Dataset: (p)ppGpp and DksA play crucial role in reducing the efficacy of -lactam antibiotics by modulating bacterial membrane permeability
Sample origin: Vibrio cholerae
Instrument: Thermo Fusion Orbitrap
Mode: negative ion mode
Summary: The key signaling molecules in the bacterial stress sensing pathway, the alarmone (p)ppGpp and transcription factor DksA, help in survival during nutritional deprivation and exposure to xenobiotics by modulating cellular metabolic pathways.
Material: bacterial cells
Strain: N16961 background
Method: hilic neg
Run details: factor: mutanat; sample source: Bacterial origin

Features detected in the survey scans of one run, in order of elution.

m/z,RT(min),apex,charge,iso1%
270.8798,0.50,6.7e3,-,-
360.8252,0.50,6.3e3,-,-
358.8280,0.50,6.2e3,-,-
460.7609,0.50,5.7e3,-,-
482.8079,0.50,5.1e3,-,-
192.8633,0.50,4.7e3,-,-
984.1147,0.52,7.1e3,-,-
713.4568,0.52,5.6e3,-,-
598.4781,0.52,5.2e3,-,-
384.8308,0.55,1.4e4,-,-
676.4048,0.55,5.7e3,-,-
296.8825,0.55,5.6e3,-,-
442.9074,0.55,5.3e3,-,-
468.7923,0.55,5.3e3,-,-
598.5973,0.55,5.2e3,-,-
288.8512,0.58,6.7e3,-,-
458.7633,0.58,6.4e3,-,-
250.9817,0.58,5.8e3,-,-
542.7248,0.58,5.4e3,-,-
344.9312,0.58,5.1e3,-,-
85.9994,0.58,4.9e3,-,-
348.7990,0.61,7.6e3,-,-
334.7835,0.61,6.8e3,-,-
574.5919,0.61,5.3e3,-,-
490.5911,0.61,5.2e3,-,-
426.7266,0.61,5.0e3,-,-
324.7547,0.64,7.2e3,-,-
354.7520,0.64,6.1e3,-,-
416.6587,0.64,5.4e3,-,-
432.6714,0.64,5.0e3,-,-
99.0085,0.64,4.8e3,-,-
510.6488,0.67,7.2e3,-,-
500.6201,0.67,7.0e3,-,-
294.9242,0.67,6.6e3,-,-
388.6582,0.67,5.4e3,-,-
358.7389,0.70,7.8e3,-,-
970.1380,0.70,6.3e3,-,-
242.2207,0.70,5.8e3,-,-
498.6619,0.70,5.6e3,-,-
435.2697,0.70,5.2e3,-,-
298.7520,0.70,5.1e3,-,-
362.7837,0.73,8.2e3,-,-
336.7801,0.73,5.8e3,-,-
678.4310,0.73,5.5e3,-,-
151.0399,0.73,5.5e3,-,-
430.6742,0.73,4.7e3,-,-
134.8945,0.76,2.8e4,-,-
164.8393,0.76,1.1e4,-,-
462.5966,0.76,5.5e3,-,-
507.5812,0.76,5.3e3,-,-
400.8441,0.76,4.9e3,-,-
117.9285,0.79,2.5e4,-,-
99.9256,0.79,1.4e4,-,-
143.9155,0.79,1.4e4,-,-
213.8799,0.79,1.0e4,-,-
194.9059,0.79,9.6e3,-,-
177.9030,0.79,6.3e3,-,-
637.5268,0.79,5.0e3,-,-
115.9205,0.82,1.8e4,-,-
114.9339,0.82,1.2e4,-,-
118.9181,0.82,8.5e3,-,-
489.2777,0.85,5.1e4,1,29
349.2418,0.85,4.5e4,-,-
298.9430,0.85,2.5e4,-,-
259.8164,0.85,1.5e4,-,-
135.9023,0.85,8.9e3,-,-
100.9334,0.85,8.5e3,-,-
363.1249,0.88,5.1e4,-,-
153.8685,0.88,4.8e4,-,-
367.2312,0.88,4.3e4,-,-
155.8655,0.88,3.0e4,-,-
339.2781,0.88,2.0e4,-,-
341.1799,0.88,1.6e4,-,-
758.4991,0.88,1.3e4,-,-
471.2667,0.88,9.7e3,-,-
323.1690,0.91,5.6e4,-,-
469.2841,0.91,4.8e4,-,-
689.4769,0.91,4.3e4,-,-
633.4505,0.91,2.3e4,-,-
653.3020,0.91,1.6e4,-,-
132.9000,0.91,1.3e4,-,-
705.4720,0.97,5.4e4,-,-
744.4913,0.97,2.2e4,-,-
801.4909,0.97,1.0e4,-,-
735.4823,1.00,4.9e4,-,-
574.4228,1.00,4.9e4,-,-
761.4975,1.00,3.5e4,1,47
337.2361,1.03,5.1e4,-,-
655.4215,1.03,4.8e4,-,-
683.5837,1.03,3.9e4,1,68
273.2074,1.06,5.0e4,-,-
431.3376,1.06,4.5e4,-,-
227.1590,1.06,2.9e4,-,-
387.2751,1.09,4.8e4,-,-
323.2229,1.09,4.7e4,-,-
211.1340,1.09,4.2e4,-,-
241.0567,1.12,4.8e4,-,-
551.2420,1.12,4.6e4,-,-
185.1546,1.12,2.9e4,-,-
529.2445,1.12,2.8e4,-,-
845.6586,1.12,2.3e4,1,63
565.2208,1.12,2.1e4,-,-
225.0252,1.12,1.9e4,-,-
617.2259,1.12,1.4e4,-,-
728.2157,1.14,4.6e4,-,-
108.9018,1.14,4.1e4,-,-
163.0400,1.14,2.9e4,-,-
110.8988,1.14,2.6e4,-,-
224.0280,1.14,2.6e4,-,-
132.9463,1.14,2.4e4,-,-
531.2601,1.14,2.2e4,-,-
166.0404,1.17,4.8e4,-,-
225.1497,1.17,3.7e4,-,-
167.0368,1.17,3.5e4,-,-
136.0403,1.17,2.7e4,-,-
158.0610,1.17,2.7e4,-,-
169.0869,1.17,2.1e4,-,-
137.8917,1.17,1.6e4,-,-
445.1870,1.20,5.2e4,-,-
209.1547,1.20,5.0e4,-,-
505.2083,1.20,4.9e4,-,-
135.8947,1.20,4.5e4,-,-
567.2349,1.20,2.9e4,-,-
285.2073,1.20,2.5e4,-,-
132.9000,1.20,2.1e4,-,-
283.1916,1.20,1.0e4,-,-
115.0035,1.23,3.3e4,-,-
185.0819,1.23,2.7e4,-,-
155.0713,1.23,2.6e4,-,-
113.0606,1.23,2.5e4,-,-
146.0246,1.23,2.3e4,-,-
305.1608,1.23,2.1e4,-,-
481.1636,1.23,2.0e4,-,-
289.1659,1.23,1.5e4,-,-
99.0450,1.23,1.5e4,-,-
449.2490,1.23,1.2e4,-,-
329.1609,1.23,1.2e4,-,-
141.0920,1.23,1.2e4,-,-
241.1083,1.23,1.1e4,-,-
359.1714,1.23,8.1e3,-,-
257.1032,1.23,7.6e3,-,-
702.5086,1.26,3.2e4,1,50
177.0557,1.26,2.7e4,-,-
744.4823,1.26,2.7e4,-,-
257.1760,1.26,2.6e4,-,-
199.1340,1.26,2.4e4,-,-
259.1553,1.26,1.6e4,-,-
467.2442,1.26,1.5e4,-,-
243.1240,1.26,1.5e4,-,-
331.1765,1.26,1.2e4,-,-
227.1290,1.26,1.2e4,-,-
257.1397,1.26,1.1e4,-,-
85.0293,1.26,9.5e3,-,-
359.2078,1.26,9.5e3,-,-
315.1815,1.26,9.3e3,-,-
201.0769,1.26,7.1e3,-,-
159.0662,1.26,6.4e3,-,-
247.0097,1.29,2.5e4,-,-
700.4923,1.29,2.4e4,-,-
185.1183,1.29,2.1e4,-,-
145.0869,1.29,1.6e4,-,-
198.0408,1.29,1.5e4,-,-
273.1346,1.29,9.8e3,-,-
261.1345,1.29,9.8e3,-,-
275.1503,1.29,9.7e3,-,-
173.0819,1.29,7.5e3,-,-
345.1921,1.29,6.2e3,-,-
632.4300,1.32,5.4e4,-,-
227.0133,1.32,5.3e4,-,-
172.0073,1.32,5.2e4,-,-
702.4718,1.32,5.2e4,-,-
131.0712,1.32,4.6e4,-,-
241.0732,1.32,4.2e4,-,-
422.2318,1.32,4.2e4,-,-
313.1196,1.32,4.1e4,-,-
195.0411,1.32,3.9e4,-,-
730.5033,1.32,3.8e4,-,-
157.0869,1.32,3.6e4,-,-
78.9187,1.32,3.1e4,-,-
80.9166,1.32,2.7e4,-,-
691.5127,1.32,2.5e4,1,41
464.2781,1.32,2.1e4,-,-
407.2206,1.32,2.1e4,-,-
674.4773,1.32,1.9e4,1,51
466.2937,1.32,1.8e4,-,-
506.3256,1.32,1.7e4,-,-
562.2552,1.32,1.6e4,-,-
173.1182,1.32,1.5e4,-,-
159.1025,1.32,1.5e4,-,-
165.0556,1.32,1.5e4,-,-
140.9860,1.32,1.4e4,-,-
199.0976,1.32,1.3e4,-,-
171.0662,1.32,1.3e4,-,-
127.0763,1.32,1.2e4,-,-
187.0976,1.32,1.1e4,-,-
141.9967,1.32,1.0e4,-,-
112.0402,1.32,8.5e3,-,-
74.0245,1.32,8.1e3,-,-
215.0926,1.32,7.3e3,-,-
342.2400,1.35,4.6e4,-,-
